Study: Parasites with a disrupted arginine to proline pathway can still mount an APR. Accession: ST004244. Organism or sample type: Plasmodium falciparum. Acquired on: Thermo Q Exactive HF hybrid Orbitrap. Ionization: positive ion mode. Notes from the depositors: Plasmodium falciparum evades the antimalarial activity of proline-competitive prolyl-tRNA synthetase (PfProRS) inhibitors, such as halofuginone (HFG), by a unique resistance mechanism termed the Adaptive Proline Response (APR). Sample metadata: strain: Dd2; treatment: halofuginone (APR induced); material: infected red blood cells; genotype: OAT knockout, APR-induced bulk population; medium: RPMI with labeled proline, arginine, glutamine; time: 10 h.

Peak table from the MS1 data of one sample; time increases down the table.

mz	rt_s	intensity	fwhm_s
102.128	719	6.1e5	2
147.162	720	4.5e5	6
141.000	720	6.9e5	2
124.087	720	5.1e5	4
125.986	721	1.5e6	2
74.096	721	1.8e6	2
84.960	721	6.5e5	3
187.225	721	1.5e6	1
102.128	721	6.2e5	2
118.065	721	5.9e5	4
158.027	722	1.7e6	1
216.085	722	1.4e6	9
141.959	722	4.4e5	3
158.027	722	2.3e6	7
72.081	723	3.9e5	2
118.086	723	1.3e6	7
130.159	723	8.5e5	2
112.112	723	5.8e5	2
247.166	723	4.0e5	21
125.986	723	1.7e6	7
172.133	723	1.0e6	12
144.982	723	4.2e5	6
102.128	724	6.3e5	4
84.960	724	5.9e5	1
74.096	724	1.7e6	3
167.013	724	6.7e5	6
118.065	724	5.8e5	2
72.081	724	3.5e5	2
141.000	725	8.1e5	2
100.076	725	3.0e6	1
84.960	725	6.1e5	3
84.960	725	6.1e5	1
197.173	725	3.9e5	4
100.076	726	2.8e6	2
112.112	726	5.3e5	1
74.096	727	1.7e6	4
72.081	727	3.8e5	1
144.982	727	3.7e5	4
187.225	727	1.5e6	6
130.159	727	8.0e5	3
102.128	727	6.4e5	1
199.189	727	5.8e5	12
147.162	727	4.7e5	5
197.173	727	4.3e5	3
100.076	729	2.7e6	2
74.096	729	1.6e6	2
141.000	729	6.9e5	1
158.027	729	2.0e6	3
216.085	729	1.3e6	3
84.960	729	5.8e5	2
129.139	729	1.7e6	3
125.986	729	1.5e6	2
124.087	729	5.0e5	2
147.162	729	4.4e5	4
147.162	730	3.9e5	1
141.000	730	7.0e5	1
100.076	730	2.8e6	3
118.086	730	1.2e6	2
72.081	730	3.8e5	1
129.139	731	1.8e6	3
130.159	731	7.6e5	2
141.000	731	6.4e5	1
102.128	731	6.2e5	4
279.093	732	1.6e6	23
125.986	732	1.6e6	2
167.013	732	6.0e5	5
144.982	732	4.1e5	4
141.959	732	4.0e5	2
129.139	733	1.7e6	3
125.986	733	1.6e6	2
74.096	733	1.6e6	1
197.173	733	4.1e5	3
100.076	733	2.9e6	2
141.000	733	7.2e5	2
141.959	733	5.5e5	2
147.162	733	4.0e5	2
182.985	733	3.9e5	3
102.128	733	5.6e5	2
147.162	734	4.0e5	1
216.085	734	1.2e6	2
141.000	734	7.4e5	1
72.081	734	4.2e5	4
130.159	734	7.9e5	2
199.189	734	5.8e5	15
74.096	734	1.7e6	2
125.986	734	1.6e6	3
167.013	734	6.2e5	4
124.087	734	5.2e5	3
118.065	735	5.8e5	2
100.076	735	2.9e6	3
129.139	735	1.7e6	4
118.086	735	1.3e6	3
130.159	735	8.0e5	4
147.162	736	4.1e5	4
216.085	736	1.4e6	5
197.173	736	4.4e5	3
141.000	736	8.6e5	4
141.959	736	4.9e5	4
158.027	737	2.3e6	9
84.960	737	5.9e5	3
74.096	737	1.4e6	1
100.076	737	2.8e6	2
112.112	737	5.0e5	3
167.013	738	6.3e5	2
125.986	738	1.6e6	3
130.159	738	8.4e5	1
74.096	739	1.6e6	1
147.162	739	3.9e5	1
84.960	739	6.9e5	4
118.065	739	5.2e5	2
124.087	739	5.1e5	1
112.112	739	4.9e5	3
158.027	740	2.0e6	1
141.000	740	7.9e5	2
102.128	740	5.9e5	3
118.065	740	5.7e5	2
74.096	740	1.7e6	3
100.076	741	2.8e6	1
141.959	741	4.8e5	3
147.162	741	3.7e5	2
141.000	741	8.4e5	2
118.065	741	5.8e5	3
197.173	741	4.3e5	6
144.982	742	4.0e5	8
167.013	742	6.0e5	2
124.087	742	4.7e5	3
158.027	743	2.7e6	3
216.085	743	1.7e6	4
231.116	743	8.7e5	54
199.189	743	4.3e5	1
215.089	743	3.4e5	5
84.960	743	6.1e5	2
125.986	743	1.4e6	2
187.225	743	1.6e6	2
130.159	743	8.4e5	6
124.087	743	4.7e5	2
147.168	744	2.1e6	5
84.960	744	6.3e5	3
74.096	744	1.6e6	6
118.086	744	1.3e6	2
167.013	745	5.8e5	2
141.959	745	4.9e5	3
197.173	745	4.3e5	6
182.985	745	3.7e5	13
112.112	745	4.8e5	4
158.027	745	2.2e6	3
84.960	745	5.9e5	2
124.087	745	4.5e5	2
118.065	746	5.8e5	4
141.000	746	7.5e5	3
129.139	746	1.5e6	5
84.960	746	6.1e5	1
112.112	747	4.3e5	1
125.986	747	1.6e6	4
141.000	747	7.0e5	1
84.960	748	6.3e5	2
147.162	748	3.7e5	1
118.065	748	5.4e5	3
199.189	748	5.1e5	3
129.139	749	1.6e6	2
172.133	749	1.1e6	7
130.159	749	8.7e5	4
124.087	749	5.1e5	4
112.112	749	4.9e5	3
141.959	749	5.3e5	3
102.128	750	6.2e5	4
100.076	750	3.0e6	3
199.189	750	5.6e5	4
84.960	750	6.5e5	4
118.065	750	5.5e5	2
158.027	751	2.2e6	6
216.085	751	1.5e6	9
172.133	752	9.9e5	3
74.096	752	1.5e6	5
141.000	752	7.7e5	1
167.013	753	4.8e5	1
141.000	753	7.5e5	2
74.096	754	1.5e6	2
125.986	754	1.5e6	3
130.159	754	8.2e5	3
172.133	755	1.1e6	1
196.170	755	3.0e6	6
279.093	755	1.7e6	28
118.086	755	1.3e6	9
247.166	755	3.4e5	22
118.065	755	5.8e5	4
102.128	755	5.7e5	3
167.013	755	5.5e5	2
124.087	755	4.8e5	9
112.112	755	4.0e5	2
129.139	756	1.4e6	1
172.133	756	9.9e5	3
158.027	756	2.3e6	5
187.225	756	1.2e6	2
141.000	756	8.0e5	3
84.960	756	6.0e5	1
74.096	757	1.5e6	3
125.986	757	1.5e6	2
144.982	757	3.8e5	4
147.168	757	1.8e6	2
